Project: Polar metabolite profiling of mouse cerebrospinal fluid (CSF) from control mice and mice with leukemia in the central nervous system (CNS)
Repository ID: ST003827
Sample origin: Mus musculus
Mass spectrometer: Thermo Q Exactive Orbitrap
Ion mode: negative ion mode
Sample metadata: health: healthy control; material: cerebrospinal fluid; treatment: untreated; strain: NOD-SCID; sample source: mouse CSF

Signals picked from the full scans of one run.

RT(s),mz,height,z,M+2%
563,100.040,9.5e6,-,-
563,127.004,6.4e6,-,-
565,128.035,3.5e7,1,-
565,409.100,1.1e7,-,-
565,375.038,9.2e6,-,-
566,176.028,2.4e7,1,-
568,379.089,1.6e7,1,-
574,120.067,1.0e7,-,-
576,291.036,8.6e6,1,5
582,106.996,1.3e7,-,-
582,209.030,9.0e6,-,-
582,409.044,7.2e6,1,4
582,104.035,6.5e6,-,-
587,203.020,1.3e7,-,-
588,96.970,1.1e7,-,-
590,94.981,9.8e6,-,-
592,394.966,3.7e7,1,9
595,75.009,3.4e7,-,-
596,247.046,1.6e7,-,-
598,300.049,7.9e6,-,-
598,363.038,6.2e6,-,-
600,75.009,9.5e7,-,-
600,277.057,1.4e7,-,-
601,391.033,2.4e7,1,4
601,390.037,6.1e6,-,-
603,319.031,6.2e6,1,-
604,435.079,2.4e7,1,-
606,277.944,4.0e7,1,-
609,75.009,3.9e7,-,-
609,275.041,3.0e7,1,-
609,199.025,1.5e7,-,-
609,274.057,1.2e7,1,-
609,94.981,1.1e7,-,-
609,120.067,7.7e6,-,-
611,164.057,4.9e7,-,-
614,89.024,1.8e7,-,-
616,335.043,3.0e7,-,-
616,334.047,7.8e6,-,-
616,130.023,6.7e6,-,-
617,127.004,8.8e6,-,-
619,394.966,7.6e7,1,8
619,165.041,1.9e7,-,-
619,117.019,1.5e7,1,-
619,306.986,7.4e6,1,-
620,85.030,1.3e7,-,-
620,218.031,6.4e6,-,-
622,409.044,8.5e7,1,3
622,391.033,3.9e7,1,4
622,383.048,3.4e7,-,-
622,408.048,2.3e7,-,-
622,100.040,1.8e7,-,-
622,426.058,1.2e7,-,-
622,94.981,1.0e7,-,-
622,390.037,9.1e6,-,-
623,427.054,4.7e7,1,4
623,191.020,2.7e8,1,1
623,209.030,8.4e7,1,1
623,402.062,7.3e6,-,-
625,419.069,4.1e7,-,-
625,147.030,2.4e8,1,1
625,163.025,1.0e8,-,-
625,135.030,6.2e7,-,-
625,87.009,5.6e7,-,-
625,401.058,5.2e7,-,-
625,111.009,4.4e7,-,-
625,75.009,3.6e7,-,-
625,99.009,3.2e7,-,-
625,165.041,2.2e7,-,-
625,130.023,1.6e7,-,-
625,96.970,6.5e6,-,-
627,129.019,2.9e8,-,-
627,85.030,1.5e7,-,-
627,83.014,8.2e6,-,-
628,75.009,6.4e7,-,-
631,406.032,1.4e7,-,-
631,163.025,1.8e8,-,-
631,75.009,8.3e7,1,-
631,407.028,5.4e7,1,-
631,425.039,5.3e7,1,-
631,111.009,4.6e7,-,-
631,101.024,4.0e7,1,-
631,99.009,3.2e7,-,-
631,245.972,1.7e7,1,5
631,424.042,1.4e7,-,-
631,85.030,1.3e7,-,-
631,417.053,8.2e6,-,-
631,116.035,7.7e6,-,-
633,399.043,9.1e6,1,-
633,207.015,1.8e8,1,-
633,415.037,3.1e7,-,-
633,100.041,2.7e7,-,-
633,127.004,2.2e7,1,-
633,106.996,1.1e7,-,-
633,89.024,1.0e7,-,-
633,164.028,9.5e6,-,-
635,423.023,7.7e7,1,-
635,422.027,2.0e7,-,-
638,105.019,1.2e8,-,-
638,394.966,3.8e7,1,8
638,94.981,9.3e6,-,-
639,103.004,6.6e6,-,-
641,395.028,2.7e7,1,4
641,377.018,2.6e7,1,3
641,376.021,7.1e6,-,-
641,394.032,6.3e6,-,-
644,106.023,1.0e7,-,-
646,135.030,6.4e7,-,-
647,177.004,5.3e7,1,1
647,365.006,1.0e7,-,-
647,355.016,7.4e6,1,1
649,394.966,2.9e7,-,-
649,96.970,2.4e7,-,-
649,111.009,1.2e7,-,-
651,133.014,4.7e7,-,-
652,105.019,3.6e8,-,-
652,363.002,3.3e8,1,-
652,362.006,8.1e7,-,-
652,170.994,2.4e7,1,-
652,349.023,1.5e7,1,-
652,106.996,1.5e7,-,-
652,319.012,1.1e7,1,-
653,422.039,1.0e7,1,-
654,179.056,3.2e7,1,-
654,192.052,1.4e7,1,-
658,393.013,1.4e8,1,3
658,392.016,3.7e7,-,-
658,217.036,6.4e6,-,-
663,379.033,1.1e7,-,-
663,136.033,4.6e7,-,-
663,163.025,2.3e7,-,-
665,207.015,2.8e8,1,-
665,425.027,1.5e7,1,-
665,137.034,1.2e7,-,-
665,311.062,1.1e7,1,-
665,135.024,7.4e6,-,-
665,135.035,7.2e6,-,-
666,415.038,1.4e7,1,-
666,135.030,1.2e9,-,-
668,423.023,4.3e8,1,-
668,135.025,7.8e6,-,-
671,437.019,6.1e6,1,5
671,422.027,1.1e8,-,-
673,394.966,3.7e7,1,8
673,273.025,1.1e7,1,3
673,135.025,7.4e6,-,-
673,135.034,6.3e6,-,-
674,106.996,1.4e7,-,-
676,75.009,1.3e7,-,-
679,89.024,8.3e6,-,-
681,94.981,8.8e6,-,-
682,163.025,2.3e7,-,-
689,123.999,8.2e6,-,-
695,335.007,8.1e7,1,3
695,334.011,2.0e7,-,-
695,118.999,1.2e8,1,1
695,246.990,2.0e7,1,2
698,89.024,7.6e6,-,-
698,96.970,6.9e6,-,-
700,105.019,4.4e7,-,-
700,123.999,8.6e6,-,-
701,394.966,4.3e7,1,-
703,75.009,6.8e6,-,-
705,425.039,4.7e7,1,-
705,424.042,1.1e7,-,-
705,337.022,8.9e6,1,3
706,394.966,7.4e7,1,7
706,106.996,1.8e7,-,-
706,191.020,8.3e6,1,-
706,306.986,7.6e6,1,8
708,165.041,1.7e8,1,-
708,209.030,1.1e8,1,2
708,427.055,6.1e7,1,4
708,88.988,3.2e7,-,-
708,426.058,1.5e7,-,-
709,279.036,6.6e6,1,-
711,88.988,2.9e8,-,-
713,307.012,8.0e7,1,-
713,306.016,2.0e7,-,-
713,304.996,9.6e6,-,-
716,89.991,6.9e6,-,-
717,220.940,7.9e7,1,4
717,298.917,3.5e7,-,-
717,148.955,1.6e7,-,-
719,88.988,2.9e8,-,-
721,128.035,1.3e7,-,-
725,235.010,3.4e7,-,-
725,232.046,1.1e7,1,2
727,88.988,7.3e7,-,-
727,138.971,1.9e7,-,-
729,96.960,4.2e7,-,-
729,194.928,2.5e7,-,-
734,191.020,1.2e8,1,1
734,88.988,3.7e7,-,-
734,111.009,1.2e7,-,-
734,186.005,1.1e7,-,-
735,173.009,2.5e7,1,1
735,128.035,1.4e7,-,-
741,394.966,2.7e7,1,9
743,207.015,9.5e6,1,-
743,163.025,7.4e6,1,-
746,248.041,2.2e7,1,-
746,204.052,9.4e6,-,-
748,105.019,3.7e7,-,-
753,105.019,3.8e7,-,-
759,307.031,2.9e7,1,3
759,106.996,2.6e7,-,-
759,155.000,7.6e6,-,-
761,197.987,1.5e8,1,5
761,153.997,1.2e8,-,-
761,394.966,2.6e7,1,9
761,116.983,7.4e6,-,-
763,123.999,1.3e7,-,-
764,117.019,6.4e6,-,-
769,135.030,5.8e7,-,-
769,129.019,1.3e7,-,-
772,337.042,2.0e7,1,3
780,394.966,6.2e7,1,8
780,306.986,5.9e6,1,9
780,116.983,6.5e7,1,1
793,105.019,3.7e7,-,-
793,394.966,1.7e7,1,-
793,307.031,1.3e7,1,-
794,277.020,6.4e6,1,2
800,105.019,3.5e7,-,-
800,189.004,9.0e6,1,-
806,337.042,1.5e7,-,-
807,347.026,1.0e7,1,-
811,187.966,2.1e7,1,5
811,143.976,8.5e6,1,5
811,198.004,7.5e6,-,-
813,173.105,6.6e6,-,-
816,105.019,3.5e7,-,-
821,173.105,1.0e7,-,-
827,394.966,4.1e7,1,9
832,373.042,1.2e7,1,3
847,105.019,3.3e7,-,-
866,105.019,2.9e7,-,-
868,94.981,1.4e7,-,-
877,135.030,4.3e7,-,-
881,394.966,1.8e7,1,8
884,128.035,8.5e6,-,-
886,135.030,4.3e7,-,-
886,112.937,7.4e6,-,-
895,94.981,1.3e7,-,-
895,129.019,7.2e6,-,-
916,135.030,4.1e7,-,-
916,147.030,6.5e6,-,-
929,105.019,2.6e7,-,-
938,410.961,3.0e7,1,8
938,94.981,1.3e7,-,-
947,141.002,1.1e7,-,-
952,105.019,2.6e7,-,-
952,129.019,6.0e6,-,-
964,128.035,6.7e6,-,-
972,105.019,2.3e7,-,-
983,105.019,2.4e7,-,-
998,94.981,1.3e7,-,-
1003,135.030,3.3e7,-,-
1011,105.019,2.3e7,-,-
1024,166.957,3.5e7,-,-
1024,140.978,8.1e6,-,-
1030,162.960,1.9e8,1,-
1030,228.932,1.8e8,-,-
1032,166.957,4.1e7,-,-
1032,824.729,2.7e7,-,-
1033,188.939,6.6e7,-,-
1033,122.968,6.5e7,-,-
1033,100.986,5.5e7,-,-
1033,80.012,1.3e7,-,-
1033,184.968,1.3e7,-,-
1033,206.950,7.8e6,-,-
1033,145.984,6.6e6,-,-
1033,771.748,6.5e6,-,-
1035,401.872,7.6e6,-,-
1036,506.833,3.8e7,-,-
1036,546.825,2.7e7,-,-
1036,665.781,9.5e6,-,-
1036,140.978,9.4e6,-,-
1036,685.779,8.1e6,-,-
1036,632.795,7.8e6,-,-
1036,738.760,6.9e6,-,-
1037,400.869,1.5e8,-,-
1037,294.904,1.1e8,1,-
1037,440.861,6.3e7,1,-
1037,367.883,4.3e7,1,-
1037,612.799,3.9e7,-,-
1038,334.897,1.4e8,1,-
1038,100.986,5.5e7,-,-
1038,347.886,4.6e7,1,-
1038,166.957,4.0e7,-,-
1038,930.694,1.6e7,-,-
1038,144.976,1.5e7,1,-
1038,718.764,1.4e7,-,-
1038,312.915,9.6e6,-,-
1039,559.816,1.0e7,1,-
1039,268.924,6.5e7,-,-
1039,202.953,7.6e6,-,-
1057,522.807,7.8e6,-,-
1057,408.856,7.4e6,-,-
1057,355.873,7.1e6,1,-
1059,456.835,1.0e7,1,-
1060,120.067,2.9e7,-,-
1062,350.871,1.7e7,1,6
1062,416.843,1.7e7,1,-
1063,244.906,2.2e7,-,-
1063,310.878,1.9e7,1,7
1065,204.913,1.6e7,-,-
1065,394.966,1.5e7,1,9
1065,178.934,1.1e7,-,-
1084,94.981,9.4e6,-,-
1084,105.019,7.4e6,-,-
1086,135.030,7.6e6,-,-
1087,94.981,1.0e7,-,-
1092,105.019,8.5e6,-,-
1104,94.981,9.4e6,-,-
1107,105.019,9.1e6,-,-
1110,135.030,8.9e6,-,-
1112,394.966,3.3e7,1,8
1112,94.981,9.6e6,-,-
1123,94.981,9.7e6,-,-
1123,135.030,7.7e6,-,-
1125,105.019,9.7e6,-,-
1128,94.981,9.7e6,-,-
1138,105.019,1.1e7,-,-
1140,94.981,9.9e6,-,-
1146,105.019,1.1e7,-,-
1150,135.030,8.5e6,-,-
1151,94.981,9.9e6,-,-
1158,394.966,1.4e7,1,8
1158,105.019,1.1e7,-,-
1166,105.019,1.1e7,-,-
1166,94.981,9.3e6,-,-
1168,135.030,8.8e6,-,-
1176,105.019,1.2e7,-,-
1176,94.981,1.0e7,-,-
1200,105.019,1.2e7,-,-
1200,94.981,9.8e6,-,-
1200,135.030,9.5e6,-,-
1218,135.030,9.3e6,-,-
1220,105.019,1.2e7,-,-
1222,94.981,9.9e6,-,-
1236,94.981,1.0e7,-,-
1238,105.019,1.3e7,-,-
1240,135.030,1.0e7,-,-
1248,94.981,9.5e6,-,-
1249,105.019,1.3e7,-,-
1253,94.981,9.4e6,-,-
